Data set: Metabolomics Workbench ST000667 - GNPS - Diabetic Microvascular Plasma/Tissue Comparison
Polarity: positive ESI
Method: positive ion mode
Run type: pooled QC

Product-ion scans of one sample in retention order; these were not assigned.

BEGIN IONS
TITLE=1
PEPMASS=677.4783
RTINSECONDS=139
616.1754 101
617.1791 999
677.4789 979
END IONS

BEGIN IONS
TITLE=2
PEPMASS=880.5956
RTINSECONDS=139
350.3281 82
411.1792 40
524.3667 82
531.2731 547
546.3517 102
548.3004 205
562.3138 85
623.3362 71
623.3578 44
624.3402 138
818.5409 90
818.5774 45
819.5557 61
820.5604 999
880.6004 85
END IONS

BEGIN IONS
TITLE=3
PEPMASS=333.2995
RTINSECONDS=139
57.0786 83
85.1010 229
89.0648 548
133.0892 191
139.1221 65
149.0338 101
149.0556 135
151.0954 999
184.0742 225
195.0419 77
END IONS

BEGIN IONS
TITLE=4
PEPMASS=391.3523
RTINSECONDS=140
59.0630 723
149.0232 338
195.0300 34
196.0452 125
197.0406 57
331.1496 103
356.0718 46
391.3567 999
END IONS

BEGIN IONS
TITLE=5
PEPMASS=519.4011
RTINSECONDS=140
195.0389 155
195.1384 116
239.1643 86
262.9828 180
282.0504 47
295.1940 429
301.2086 258
314.2810 98
345.2773 52
359.2587 105
378.0966 162
389.3420 110
434.1637 231
459.2066 999
463.1880 657
501.3780 373
502.2094 62
502.2284 62
502.2517 373
END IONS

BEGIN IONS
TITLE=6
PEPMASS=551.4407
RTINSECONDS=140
104.1084 120
119.0857 333
120.0899 194
133.0635 84
184.0738 626
185.0791 177
195.0340 76
237.1638 182
238.1689 77
280.1222 91
295.1980 246
310.1336 96
313.2089 124
400.2148 109
491.2372 151
506.3612 522
507.3643 242
516.1674 165
521.2637 290
534.1718 126
534.2913 999
551.4467 234
END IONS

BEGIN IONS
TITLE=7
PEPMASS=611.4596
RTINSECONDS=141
104.1077 70
184.0748 100
278.2174 70
279.2311 228
280.2348 289
295.1919 113
313.2068 144
316.2595 47
355.0688 52
355.1988 103
356.0638 72
390.3523 80
404.3640 135
418.3586 101
524.3717 887
524.4053 60
540.4409 71
551.4294 253
558.4595 306
576.4682 999
576.5172 66
594.4816 582
END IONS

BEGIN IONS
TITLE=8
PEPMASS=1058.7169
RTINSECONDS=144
524.3698 174
546.3484 72
1047.7307 603
1058.7192 999
END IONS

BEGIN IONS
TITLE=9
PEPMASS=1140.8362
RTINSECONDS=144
487.2788 52
546.3532 999
1140.8369 724
END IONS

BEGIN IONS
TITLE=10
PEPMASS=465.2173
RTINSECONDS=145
119.0842 56
197.0741 48
208.1272 40
220.1253 454
223.1475 233
225.0662 137
235.1480 999
236.1192 54
237.1657 168
251.1424 127
281.1067 87
299.1177 55
313.1387 68
331.1464 965
465.2210 339
END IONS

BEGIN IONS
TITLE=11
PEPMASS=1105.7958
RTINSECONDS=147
524.3701 228
525.3729 49
546.3564 195
547.3531 69
1047.7324 999
1069.6890 66
1069.7325 69
1070.7113 106
END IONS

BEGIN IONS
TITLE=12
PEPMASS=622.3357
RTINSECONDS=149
104.1068 49
184.0706 138
381.3207 22
447.2229 31
448.9480 20
459.2052 13
477.2161 20
482.3272 13
503.2287 43
506.2909 72
506.3241 15
526.9943 31
562.2272 20
562.3231 106
563.2500 12
563.2832 27
563.3091 20
563.3337 14
587.0293 32
587.2009 20
605.1225 20
622.3408 999
END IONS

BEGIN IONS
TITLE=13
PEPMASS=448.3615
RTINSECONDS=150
59.0628 658
116.9668 49
195.0351 155
196.0377 92
253.0864 70
254.0930 75
347.2117 27
372.0619 83
388.2456 109
390.0761 31
406.2509 99
413.3038 29
448.3647 999
END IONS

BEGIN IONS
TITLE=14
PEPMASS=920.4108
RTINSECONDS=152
521.1389 62
594.1735 77
638.1585 519
656.1678 374
920.4165 999
END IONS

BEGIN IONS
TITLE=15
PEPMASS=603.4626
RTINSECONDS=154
59.0622 75
203.1420 41
219.1763 111
321.2098 999
339.2221 281
395.1730 47
437.2004 87
483.2139 48
490.0447 47
542.2224 53
543.2451 53
603.4683 850
END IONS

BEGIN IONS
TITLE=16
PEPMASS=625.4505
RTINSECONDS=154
59.0628 999
195.0308 98
219.1734 69
237.0854 184
294.1612 70
343.2072 116
371.0501 90
431.1106 114
431.2454 227
483.1980 86
503.1665 281
505.1938 114
519.1871 134
521.1715 112
521.2484 71
554.4286 74
565.1887 251
565.2615 139
590.1945 190
590.2323 171
608.4682 174
608.4993 169
END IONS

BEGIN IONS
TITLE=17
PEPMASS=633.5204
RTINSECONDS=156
59.0637 252
355.2202 95
357.0519 83
373.2374 49
397.1947 50
405.3707 51
498.1383 84
571.1683 60
573.2006 75
616.1759 954
633.5190 999
END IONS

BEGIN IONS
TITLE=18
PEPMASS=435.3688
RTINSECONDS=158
177.1265 188
183.0429 191
239.1418 873
313.1382 999
314.9902 250
417.3499 576
END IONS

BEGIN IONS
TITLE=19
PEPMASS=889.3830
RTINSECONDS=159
59.0616 79
195.0365 225
253.0888 999
695.3487 93
695.3693 167
889.3933 249
END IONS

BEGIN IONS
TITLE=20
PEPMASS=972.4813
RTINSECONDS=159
581.2432 197
637.3050 999
654.3324 350
972.4837 186
END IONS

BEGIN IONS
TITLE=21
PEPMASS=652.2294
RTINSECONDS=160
361.1600 61
469.1181 56
592.2137 94
635.2974 999
643.3085 109
644.3074 93
END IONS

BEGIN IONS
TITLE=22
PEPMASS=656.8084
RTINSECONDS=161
526.1833 45
527.1846 109
581.2419 92
582.2430 117
583.2471 436
637.3040 219
639.3110 999
END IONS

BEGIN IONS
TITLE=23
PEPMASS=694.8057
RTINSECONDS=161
59.0625 109
525.1804 58
579.5336 999
581.2477 218
634.4364 67
634.4615 65
637.2702 40
637.3072 418
656.2816 169
665.2780 65
686.2829 132
694.7994 360
END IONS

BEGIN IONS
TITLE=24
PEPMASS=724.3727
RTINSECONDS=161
59.0651 6
88.0754 122
522.9822 25
534.9726 47
611.0217 40
637.2986 135
637.3525 7
654.3168 21
656.2720 10
662.3047 42
664.3240 14
682.3286 7
686.2697 28
689.0935 28
694.7958 14
695.3074 21
724.3774 999
END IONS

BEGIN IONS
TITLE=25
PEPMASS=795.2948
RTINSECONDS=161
581.2424 42
637.3042 162
638.3050 42
654.3297 59
735.2725 999
753.2799 231
795.2925 79
END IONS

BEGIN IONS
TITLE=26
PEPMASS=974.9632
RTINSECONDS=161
581.2416 168
637.3041 999
638.3062 201
639.3083 164
640.3106 72
654.3306 173
655.3330 42
656.3337 50
659.2864 708
974.9598 583
END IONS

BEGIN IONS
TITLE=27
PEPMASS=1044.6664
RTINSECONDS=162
195.1221 201
391.3419 496
408.3668 999
637.3034 214
654.3276 88
659.2914 47
974.9298 146
984.5260 94
1044.6578 143
END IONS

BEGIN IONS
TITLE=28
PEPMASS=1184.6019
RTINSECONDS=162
397.2003 54
531.2735 999
548.2995 103
637.3047 84
1184.5994 385
END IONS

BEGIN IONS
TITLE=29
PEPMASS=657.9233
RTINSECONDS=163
525.1830 48
527.1875 53
528.1890 71
581.2444 132
582.2450 129
583.2466 166
584.2517 362
637.3046 281
638.3085 393
639.3113 201
640.3127 999
END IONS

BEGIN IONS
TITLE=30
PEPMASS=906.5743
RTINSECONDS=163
270.2792 775
581.2479 109
637.3037 332
906.5787 999
END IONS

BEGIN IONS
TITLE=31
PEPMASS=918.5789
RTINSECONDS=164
531.2756 240
581.2438 274
637.3052 999
918.5784 614
END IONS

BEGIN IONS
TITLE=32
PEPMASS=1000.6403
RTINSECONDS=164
151.0956 439
347.3157 514
364.3417 999
637.3060 56
1000.6415 382
END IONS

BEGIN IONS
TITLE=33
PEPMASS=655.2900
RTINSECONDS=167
526.1827 90
581.2418 85
582.2469 395
637.3074 72
638.3087 999
END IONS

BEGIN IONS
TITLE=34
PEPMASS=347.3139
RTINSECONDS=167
89.0640 272
98.9869 123
128.9526 140
133.0848 143
151.0967 330
199.0625 233
201.0477 58
220.9848 245
279.0956 414
347.3115 999
END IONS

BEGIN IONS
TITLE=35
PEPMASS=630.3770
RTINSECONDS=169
100.1127 142
119.0873 122
133.0641 26
263.1277 69
355.0781 30
357.0714 25
397.2013 74
531.2728 535
630.3765 999
END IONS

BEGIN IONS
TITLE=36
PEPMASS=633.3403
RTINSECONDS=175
59.0627 108
433.1483 28
498.1470 33
525.1823 16
571.1814 42
616.1763 310
631.3181 18
633.3422 999
END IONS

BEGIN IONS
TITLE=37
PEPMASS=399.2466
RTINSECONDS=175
57.0716 58
59.0626 75
59.0705 36
98.9779 85
101.0949 47
125.0000 35
143.0075 31
194.9607 43
199.0728 202
214.9477 34
216.9646 46
256.9667 205
274.9727 56
295.0070 40
299.1584 310
299.1806 85
338.9691 389
338.9855 168
356.9759 170
357.0102 29
381.3016 45
399.2480 999
END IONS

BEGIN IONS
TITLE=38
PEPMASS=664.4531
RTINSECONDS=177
135.0625 31
184.0730 172
400.9861 86
463.0125 39
474.9973 126
491.0284 34
539.0584 49
539.0678 17
551.0673 87
551.0891 43
552.3180 19
554.2467 33
604.0934 21
604.4009 31
608.1549 24
629.1373 20
647.1266 20
647.2299 45
647.3203 36
647.3411 56
647.3654 20
664.4592 999
END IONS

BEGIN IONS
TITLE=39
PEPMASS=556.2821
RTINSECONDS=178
159.0802 97
207.0317 64
223.0634 242
224.0641 82
225.0604 209
266.9990 106
267.9997 56
268.9972 151
281.0513 139
282.0518 68
283.0484 202
299.0760 74
355.0697 315
356.0712 190
357.0677 787
371.1015 383
372.1017 255
373.0997 999
483.1924 55
521.1370 75
539.1479 126
539.2548 493
END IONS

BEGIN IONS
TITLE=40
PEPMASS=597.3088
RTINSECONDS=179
59.0627 698
455.1334 43
562.1476 30
597.3078 999
END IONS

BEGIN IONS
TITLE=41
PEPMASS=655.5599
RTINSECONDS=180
59.0628 59
526.1832 76
582.2471 309
620.2993 46
638.3087 999
655.5628 306
END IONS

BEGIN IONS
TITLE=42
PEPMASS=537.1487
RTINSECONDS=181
207.0307 67
223.0638 281
267.0013 270
268.9789 61
281.0498 223
285.0111 72
297.0837 69
299.0620 44
355.0706 891
371.1010 999
445.1228 46
481.1667 52
519.1388 58
END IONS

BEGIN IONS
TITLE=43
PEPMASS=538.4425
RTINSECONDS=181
73.0491 48
223.0646 157
223.1693 200
224.0624 146
267.0003 185
267.9990 198
281.0526 187
282.0486 171
297.0798 65
298.0784 47
355.0688 347
356.0722 702
371.1013 322
372.1035 999
387.2537 74
391.3565 65
416.0380 82
485.3947 83
503.4021 239
521.1139 65
521.3314 188
521.4205 404
END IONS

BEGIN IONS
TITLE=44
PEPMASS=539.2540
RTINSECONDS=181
159.0792 131
207.0310 66
223.0597 274
231.0791 91
266.9975 106
267.9981 114
268.9925 206
281.0517 150
283.0476 137
299.0831 148
343.0164 57
355.0712 424
356.0679 234
356.0833 73
357.0715 701
371.0971 296
372.0998 175
373.0983 999
374.9793 75
483.1981 102
506.1183 70
539.2515 796
END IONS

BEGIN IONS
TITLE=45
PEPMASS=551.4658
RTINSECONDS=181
119.0844 259
120.0893 148
235.0780 104
264.1357 45
267.9968 61
286.0378 42
310.1189 43
355.0722 168
356.0691 621
400.2217 49
491.3588 55
516.1618 168
533.2801 57
533.4641 254
534.1257 157
534.2831 999
551.4714 297
END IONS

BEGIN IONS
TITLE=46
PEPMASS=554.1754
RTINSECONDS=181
73.0486 45
207.0318 131
223.0638 519
225.0423 70
266.9998 277
268.9786 43
281.0517 372
285.0096 84
297.0824 122
299.0612 70
341.0178 64
355.0702 999
371.1010 856
445.1192 60
519.1390 83
537.1482 117
554.1748 185
END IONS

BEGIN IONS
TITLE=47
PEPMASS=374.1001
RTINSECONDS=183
73.0511 40
267.9976 155
268.9948 278
269.9933 304
270.0063 78
271.9669 65
283.0486 80
284.0467 253
286.0137 134
288.0035 80
357.0680 119
357.0819 90
358.0674 999
374.1057 61
END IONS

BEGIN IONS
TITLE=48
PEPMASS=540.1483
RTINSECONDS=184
223.0653 433
225.0594 254
267.0015 320
281.0439 175
283.0559 180
326.9644 124
356.0686 454
357.0620 320
358.0629 551
372.0975 447
372.1181 155
373.1099 447
374.1002 999
400.9866 700
403.0441 143
415.0438 606
433.0465 148
489.0574 177
505.0965 380
505.1192 180
523.1027 346
523.4362 183
END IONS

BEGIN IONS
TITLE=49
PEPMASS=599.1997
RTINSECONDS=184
59.0625 320
59.0827 15
60.0668 26
69.0449 25
119.0848 23
281.0470 36
531.2739 74
531.3064 59
545.4775 30
599.1987 999
END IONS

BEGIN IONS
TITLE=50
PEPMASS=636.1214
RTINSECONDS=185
100.1112 74
197.0795 67
384.9527 325
386.9253 49
402.9688 159
446.9675 372
463.0016 684
464.9746 251
481.0158 132
525.0172 999
541.0498 842
543.0129 97
576.0940 228
601.0790 373
636.1222 261
END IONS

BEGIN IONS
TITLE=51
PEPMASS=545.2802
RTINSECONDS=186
165.0320 92
183.0418 181
229.0016 384
379.1092 188
435.1695 999
545.2811 452
END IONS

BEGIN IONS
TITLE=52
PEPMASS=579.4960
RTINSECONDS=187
59.0622 72
147.0770 20
161.0940 77
171.1037 22
175.1593 22
185.1205 23
341.0143 31
342.0419 100
355.0748 55
356.0887 47
419.3806 26
431.3361 35
459.3087 27
468.0259 18
519.3639 19
543.4628 142
543.5031 49
544.1860 78
544.4544 87
560.4996 39
561.4863 444
579.4921 999
END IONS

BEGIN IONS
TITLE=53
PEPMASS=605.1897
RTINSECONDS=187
59.0649 101
69.0465 300
195.0439 56
217.0156 892
217.1033 74
266.9971 132
355.0633 165
356.0750 241
411.0471 999
411.0692 174
439.2043 78
482.9139 89
572.1402 97
587.1891 204
587.3397 98
588.1768 281
605.1856 699
END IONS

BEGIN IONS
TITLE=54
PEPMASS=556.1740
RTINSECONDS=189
207.0323 58
209.0289 47
223.0628 208
224.0640 81
225.0601 165
266.9992 111
267.9973 44
268.9954 134
281.0500 117
282.0502 65
283.0501 157
299.0772 49
343.0172 43
355.0699 283
356.0711 185
357.0670 606
371.1006 311
372.1013 232
373.0990 999
521.1362 79
539.1451 110
556.1724 283
END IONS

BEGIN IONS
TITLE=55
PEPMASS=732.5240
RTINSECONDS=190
177.0911 111
177.1280 31
184.0771 35
195.0363 226
196.0377 61
327.2031 32
371.3225 38
415.0408 28
431.0424 20
538.2836 45
539.1293 27
547.3015 36
559.0730 41
614.1822 149
652.5284 26
672.3824 25
673.3526 25
715.2506 21
715.3687 21
715.4186 42
715.5677 21
732.5233 999
END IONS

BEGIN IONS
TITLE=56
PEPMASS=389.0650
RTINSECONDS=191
116.9678 298
134.9787 45
195.0359 999
371.0547 188
389.0684 103
END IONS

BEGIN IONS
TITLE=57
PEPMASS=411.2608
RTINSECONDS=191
217.0171 999
351.3087 173
END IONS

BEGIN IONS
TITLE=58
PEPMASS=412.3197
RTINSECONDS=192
217.0191 802
218.0213 957
275.2526 145
324.2297 63
351.3056 475
352.0350 44
352.3090 999
352.3295 131
377.3257 45
377.3390 193
395.2257 209
395.2964 70
END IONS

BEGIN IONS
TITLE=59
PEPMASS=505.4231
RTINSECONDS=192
243.0186 64
311.2108 90
323.2273 538
324.2268 293
324.2422 111
325.2310 999
327.2234 111
341.2362 246
342.2321 66
343.2358 86
343.2482 168
359.2556 78
361.2459 78
383.2338 100
384.2456 201
385.2519 446
400.9802 123
444.2728 270
445.2777 404
463.2781 88
469.4070 89
505.4228 69
END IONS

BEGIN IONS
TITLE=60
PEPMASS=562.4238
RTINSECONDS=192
104.1109 53
119.0863 31
217.0187 511
218.0197 133
263.1300 41
277.1475 41
355.0694 28
368.2833 75
368.3003 24
397.2118 34
502.2012 33
544.4808 29
545.1110 23
545.2928 133
545.4052 29
562.4194 999
END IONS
